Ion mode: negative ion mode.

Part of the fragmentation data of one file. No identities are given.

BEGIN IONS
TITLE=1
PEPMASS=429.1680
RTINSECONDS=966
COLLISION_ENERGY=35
210.109 100
411.155 49
367.161 34
218.048 32
156.042 21
361.181 19
175.038 17
130.060 16
393.143 15
253.165 13
211.113 12
200.036 10
138.030 9
412.159 7
193.051 6
253.129 6
295.134 6
182.024 5
174.054 5
114.027 5
368.165 5
410.226 5
182.112 5
325.148 4
411.238 4
144.041 3
362.185 3
394.146 3
113.032 3
368.211 3
157.026 3
383.083 2
258.999 2
131.044 2
252.117 2
254.169 2
END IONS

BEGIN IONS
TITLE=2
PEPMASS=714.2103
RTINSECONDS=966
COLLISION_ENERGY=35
635.213 100
671.190 33
636.216 20
626.156 10
609.153 6
672.193 6
670.180 4
538.103 4
521.101 2
627.159 2
653.180 2
611.169 1
625.149 1
610.156 1
494.077 1
678.230 1
450.051 1
END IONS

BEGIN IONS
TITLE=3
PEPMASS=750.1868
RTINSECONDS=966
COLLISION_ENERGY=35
714.208 100
715.211 22
712.213 2
END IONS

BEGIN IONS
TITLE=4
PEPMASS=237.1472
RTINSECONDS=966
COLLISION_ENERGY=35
195.132 100
196.136 8
END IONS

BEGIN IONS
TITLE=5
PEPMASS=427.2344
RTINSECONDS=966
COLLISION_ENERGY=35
367.207 100
409.221 77
251.186 55
175.038 41
177.142 39
251.112 27
351.211 26
359.165 25
157.026 21
368.211 16
193.050 14
359.901 13
207.119 12
251.149 12
410.225 11
391.210 10
233.173 9
291.185 8
249.170 8
113.032 7
252.189 6
129.028 5
263.187 5
215.161 4
409.187 4
360.169 4
317.202 4
410.150 4
347.109 4
178.145 3
359.006 3
352.215 3
235.153 3
321.198 3
381.119 3
175.126 3
END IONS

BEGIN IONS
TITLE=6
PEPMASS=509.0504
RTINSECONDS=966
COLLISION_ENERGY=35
216.909 100
389.770 62
389.100 36
442.011 27
238.891 25
466.008 24
440.829 20
418.050 19
464.056 12
440.888 9
441.177 8
325.904 8
466.177 8
333.134 8
388.206 6
372.902 6
474.036 5
333.007 5
396.012 5
332.121 5
299.889 5
269.151 5
238.878 4
429.820 4
333.098 4
187.007 4
398.022 4
408.148 3
333.029 3
175.024 3
490.951 3
390.103 3
334.111 3
430.056 3
394.015 3
474.074 2
END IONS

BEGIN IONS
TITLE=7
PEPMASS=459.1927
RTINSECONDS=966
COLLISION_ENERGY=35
283.142 100
283.147 25
401.179 20
391.137 18
207.119 18
284.148 16
401.217 16
175.038 13
192.096 11
441.129 10
283.179 8
413.115 6
268.120 6
441.181 6
207.124 5
193.052 4
423.075 4
441.214 4
175.043 3
282.134 3
399.202 3
414.097 3
392.140 3
208.125 3
322.914 3
383.167 2
390.910 2
391.197 2
283.183 1
423.079 1
322.918 1
391.847 1
442.185 1
END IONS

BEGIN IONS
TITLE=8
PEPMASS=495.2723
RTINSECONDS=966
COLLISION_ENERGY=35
427.239 100
477.259 67
193.056 67
319.224 45
449.223 23
428.243 20
478.263 14
175.044 7
320.227 7
435.245 6
450.227 5
427.900 3
194.059 3
163.042 2
428.074 2
419.249 2
157.031 2
319.170 1
433.265 1
301.212 1
459.248 1
436.249 1
318.167 1
END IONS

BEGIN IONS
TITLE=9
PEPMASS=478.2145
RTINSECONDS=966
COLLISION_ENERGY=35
302.165 100
460.201 19
175.038 19
303.169 16
287.140 8
461.205 4
288.148 3
334.199 3
384.177 2
157.026 1
432.066 1
432.111 1
303.112 1
END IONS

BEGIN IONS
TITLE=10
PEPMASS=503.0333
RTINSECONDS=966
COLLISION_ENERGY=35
232.874 100
423.745 28
459.991 18
383.044 12
212.002 11
486.004 10
250.885 10
485.029 9
152.917 6
434.871 5
395.023 4
327.088 4
327.051 3
397.020 3
383.133 3
485.135 3
193.035 3
383.079 3
187.007 2
384.016 2
245.947 2
327.108 2
360.817 2
175.024 2
269.150 2
327.218 2
368.067 1
435.757 1
384.048 1
END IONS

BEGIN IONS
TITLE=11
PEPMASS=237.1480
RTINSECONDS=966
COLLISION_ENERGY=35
195.084 100
196.083 1
196.063 1
196.092 1
196.135 1
END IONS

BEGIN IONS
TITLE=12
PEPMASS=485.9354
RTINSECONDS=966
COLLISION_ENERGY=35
449.957 100
450.034 57
299.889 38
187.007 35
198.865 32
396.051 26
442.129 22
450.961 18
148.910 16
196.886 16
184.886 15
301.886 15
450.063 15
469.169 12
274.934 11
405.080 11
405.967 10
405.897 10
439.848 9
176.904 9
189.912 9
226.860 8
330.933 8
276.000 8
451.039 8
363.066 7
227.936 7
406.880 7
275.022 7
263.912 7
441.048 7
427.024 7
438.966 7
175.024 7
309.134 7
423.934 7
END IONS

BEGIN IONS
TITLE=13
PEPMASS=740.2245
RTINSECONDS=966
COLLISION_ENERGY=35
696.196 100
652.170 25
697.199 19
608.143 6
653.172 5
470.870 2
564.118 2
END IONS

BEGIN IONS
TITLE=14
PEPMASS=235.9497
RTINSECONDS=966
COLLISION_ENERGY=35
195.133 100
145.946 54
101.952 14
178.069 3
217.072 1
END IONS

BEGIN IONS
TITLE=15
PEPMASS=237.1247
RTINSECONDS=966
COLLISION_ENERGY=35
195.061 100
196.108 4
196.085 1
END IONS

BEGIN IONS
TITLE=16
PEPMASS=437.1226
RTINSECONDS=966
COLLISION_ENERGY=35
392.060 100
357.158 75
195.111 61
409.125 59
213.003 48
215.019 37
393.063 15
358.161 11
312.096 11
231.015 10
419.110 10
410.128 10
329.160 9
135.055 8
196.115 6
214.007 3
216.023 2
248.969 2
261.096 2
226.012 2
364.063 2
313.116 2
420.113 2
275.076 2
369.115 2
330.164 2
233.148 1
313.099 1
379.079 1
133.039 1
164.939 1
END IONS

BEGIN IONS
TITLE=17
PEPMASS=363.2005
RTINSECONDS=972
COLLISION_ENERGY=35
187.152 100
113.035 41
303.173 26
175.042 22
153.107 17
157.029 17
327.176 15
257.164 12
321.041 11
287.177 10
193.054 9
283.182 9
188.155 8
345.188 8
227.151 7
344.897 6
129.032 5
127.089 5
115.015 3
225.135 3
179.125 3
304.177 3
294.913 3
235.920 3
163.128 3
169.139 3
126.917 2
309.163 2
207.123 2
181.140 2
114.038 2
117.030 2
139.017 2
328.180 1
176.045 1
154.110 1
END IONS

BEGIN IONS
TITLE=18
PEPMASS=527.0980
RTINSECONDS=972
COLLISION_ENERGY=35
350.205 100
458.973 81
214.924 50
349.201 37
458.897 32
484.032 22
187.007 21
351.208 20
447.115 17
412.967 16
429.130 15
481.101 11
481.032 11
338.893 11
459.976 11
316.964 10
446.866 10
274.947 9
256.938 8
421.081 8
509.030 8
175.024 8
458.818 7
256.851 7
438.028 7
480.816 7
415.070 6
493.059 6
458.756 6
481.067 6
186.932 6
447.027 5
229.939 5
418.850 5
294.054 5
485.037 5
END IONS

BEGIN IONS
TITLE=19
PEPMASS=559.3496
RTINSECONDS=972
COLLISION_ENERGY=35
337.109 100
383.134 19
559.349 18
355.122 17
338.113 11
515.319 9
281.187 9
439.202 6
237.157 5
383.080 5
471.288 5
295.095 4
369.248 4
193.054 4
384.139 4
359.077 3
193.126 3
177.145 3
265.081 2
319.097 2
457.309 2
468.928 2
479.163 2
235.068 2
251.115 2
325.217 2
513.138 2
513.045 2
423.161 1
513.132 1
END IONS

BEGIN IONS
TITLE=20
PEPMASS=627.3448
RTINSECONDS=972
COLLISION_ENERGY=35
559.255 100
560.198 24
581.108 1
END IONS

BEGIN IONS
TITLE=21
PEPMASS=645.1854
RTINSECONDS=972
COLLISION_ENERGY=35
469.152 100
294.974 17
470.155 13
374.806 7
576.803 6
349.202 5
599.237 4
525.067 4
525.234 3
260.873 3
565.677 3
325.904 2
576.746 2
577.809 2
187.006 2
602.001 2
608.160 1
508.879 1
232.973 1
565.084 1
END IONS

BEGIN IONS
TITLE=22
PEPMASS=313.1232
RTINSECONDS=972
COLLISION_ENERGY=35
113.035 100
175.042 40
137.074 18
95.023 13
85.038 6
234.100 6
295.183 4
99.019 3
114.039 3
199.117 3
103.014 2
157.030 2
129.032 2
233.105 2
176.046 1
245.164 1
251.118 1
269.011 1
266.089 1
138.078 1
117.031 1
END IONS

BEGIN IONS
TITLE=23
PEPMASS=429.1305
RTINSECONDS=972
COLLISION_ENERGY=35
386.124 100
193.035 54
387.127 13
394.015 3
194.038 2
175.024 2
385.112 1
END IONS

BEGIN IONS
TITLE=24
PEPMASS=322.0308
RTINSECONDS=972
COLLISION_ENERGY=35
242.066 100
278.036 95
250.039 84
248.023 79
213.043 53
251.023 46
239.022 33
249.007 33
304.018 16
199.026 12
248.001 11
279.021 10
243.070 9
279.040 8
263.128 7
251.042 6
249.026 6
198.072 5
113.035 4
276.907 4
185.039 4
293.109 4
258.063 4
276.020 4
252.026 4
214.046 3
229.039 3
268.051 2
201.041 2
278.923 2
240.025 2
175.041 2
174.072 2
241.038 2
259.159 2
229.017 2
END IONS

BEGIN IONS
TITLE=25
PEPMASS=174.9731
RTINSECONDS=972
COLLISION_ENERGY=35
146.975 100
END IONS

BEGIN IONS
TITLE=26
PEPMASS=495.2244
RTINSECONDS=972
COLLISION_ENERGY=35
319.191 100
320.194 16
427.047 15
193.035 10
477.101 9
427.197 8
396.787 8
175.024 7
426.797 7
374.805 6
427.858 5
318.134 4
187.007 4
427.798 3
319.137 3
415.155 3
319.082 2
269.150 2
319.118 2
449.032 2
294.974 2
319.047 2
397.111 2
353.103 2
203.001 2
428.049 2
477.025 1
477.756 1
449.899 1
404.729 1
477.188 1
209.892 1
427.160 1
478.104 1
449.179 1
387.054 1
END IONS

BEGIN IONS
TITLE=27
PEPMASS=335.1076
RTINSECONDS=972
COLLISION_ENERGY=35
317.095 100
231.087 48
137.074 39
275.081 27
318.133 26
318.101 24
179.089 17
246.075 12
150.084 12
317.167 12
135.020 11
167.088 10
219.086 9
201.073 9
177.073 8
247.083 8
273.101 8
276.087 7
255.089 7
197.026 7
225.024 7
317.227 6
159.059 6
209.102 6
229.071 5
145.029 5
232.090 4
213.074 4
191.090 4
153.032 4
151.092 4
113.036 4
230.079 3
289.913 3
138.078 3
112.028 3
END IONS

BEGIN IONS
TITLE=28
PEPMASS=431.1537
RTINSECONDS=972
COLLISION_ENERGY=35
363.165 100
364.169 16
385.148 11
386.152 2
END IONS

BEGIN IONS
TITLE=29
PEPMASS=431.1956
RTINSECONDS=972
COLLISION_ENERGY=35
363.201 100
364.205 16
385.186 10
386.190 2
END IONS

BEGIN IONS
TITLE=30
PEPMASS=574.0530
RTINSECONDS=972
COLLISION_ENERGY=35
528.046 100
529.053 93
232.939 58
292.960 58
186.933 44
530.059 25
484.057 20
187.007 19
441.051 13
515.270 12
246.954 10
351.056 9
527.035 6
556.081 6
516.274 4
513.020 4
387.000 4
385.021 4
212.002 2
189.002 2
398.171 2
346.116 2
399.041 2
512.022 2
483.046 2
506.048 2
556.984 1
293.962 1
212.949 1
494.017 1
482.042 1
510.075 1
END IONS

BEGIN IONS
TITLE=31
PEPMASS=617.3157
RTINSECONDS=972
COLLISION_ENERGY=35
559.351 100
560.354 23
END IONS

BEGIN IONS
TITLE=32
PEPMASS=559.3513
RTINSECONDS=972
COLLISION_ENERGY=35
515.321 100
281.190 81
237.159 61
471.291 48
369.250 42
193.129 38
497.309 27
325.220 24
457.310 19
453.279 19
427.260 17
516.325 16
383.230 14
409.249 13
365.218 11
339.200 11
282.193 9
370.254 9
321.188 9
458.313 7
472.294 7
295.170 7
277.158 6
238.163 5
383.083 5
559.352 5
233.128 4
498.312 4
513.254 4
326.223 4
251.140 4
413.281 3
541.339 3
513.118 3
194.132 3
END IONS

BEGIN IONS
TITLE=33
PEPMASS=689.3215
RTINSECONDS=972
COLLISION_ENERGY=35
643.311 100
644.314 21
END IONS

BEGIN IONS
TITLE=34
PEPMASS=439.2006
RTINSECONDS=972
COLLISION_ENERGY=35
377.193 100
421.187 68
263.151 44
395.205 33
305.165 20
378.197 19
263.114 16
321.162 15
379.172 12
422.191 11
175.038 10
245.139 9
371.076 8
193.051 8
333.163 7
396.209 7
264.155 6
291.148 5
371.934 5
363.176 4
394.971 4
306.169 4
273.136 3
299.154 3
289.169 3
371.166 3
273.174 3
157.026 2
287.155 2
264.116 2
317.168 2
380.176 2
370.917 2
393.025 2
250.966 1
343.144 1
END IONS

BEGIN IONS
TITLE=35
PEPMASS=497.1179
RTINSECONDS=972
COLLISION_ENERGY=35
451.111 100
452.115 17
408.106 14
429.130 11
417.064 3
409.109 3
321.207 2
430.133 2
450.098 2
479.054 2
451.951 2
429.210 2
187.007 1
215.017 1
454.111 1
END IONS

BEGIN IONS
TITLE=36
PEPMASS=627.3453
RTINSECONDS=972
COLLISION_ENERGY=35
559.351 100
560.354 21
581.335 2
END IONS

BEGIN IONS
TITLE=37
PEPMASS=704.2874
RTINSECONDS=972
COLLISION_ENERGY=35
614.283 100
659.285 72
571.261 32
586.250 22
615.290 17
660.288 16
572.265 8
587.253 4
526.223 4
647.245 4
528.088 3
335.109 3
646.245 2
END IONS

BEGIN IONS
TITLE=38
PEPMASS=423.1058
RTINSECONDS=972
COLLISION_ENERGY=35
343.141 100
377.095 70
392.060 66
213.003 60
395.108 57
215.019 39
181.094 39
405.093 24
363.197 21
247.012 19
344.145 16
378.099 12
364.200 10
396.111 10
393.064 10
135.055 10
315.144 8
231.016 7
312.096 7
295.075 5
214.007 4
186.014 4
406.096 4
182.098 3
299.096 3
341.126 3
167.048 3
325.129 3
216.023 3
366.042 2
365.202 2
261.059 2
219.132 2
226.012 2
248.016 2
133.039 2
END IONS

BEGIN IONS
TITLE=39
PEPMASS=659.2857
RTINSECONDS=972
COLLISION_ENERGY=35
615.290 100
616.294 21
641.272 17
585.278 12
642.277 6
586.280 3
597.280 2
END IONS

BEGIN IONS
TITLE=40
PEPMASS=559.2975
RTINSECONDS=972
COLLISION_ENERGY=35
513.037 100
337.077 91
559.297 85
383.098 62
445.051 40
281.160 37
515.271 37
423.069 26
237.134 24
383.045 24
491.055 22
471.245 20
514.040 20
369.212 17
193.107 15
355.088 15
325.186 10
338.080 10
251.090 10
491.146 9
453.234 9
423.122 9
383.075 8
439.160 8
468.881 8
497.260 8
384.102 7
457.265 5
513.083 4
193.034 3
321.999 3
500.985 3
540.255 3
240.963 3
324.073 3
363.163 2
END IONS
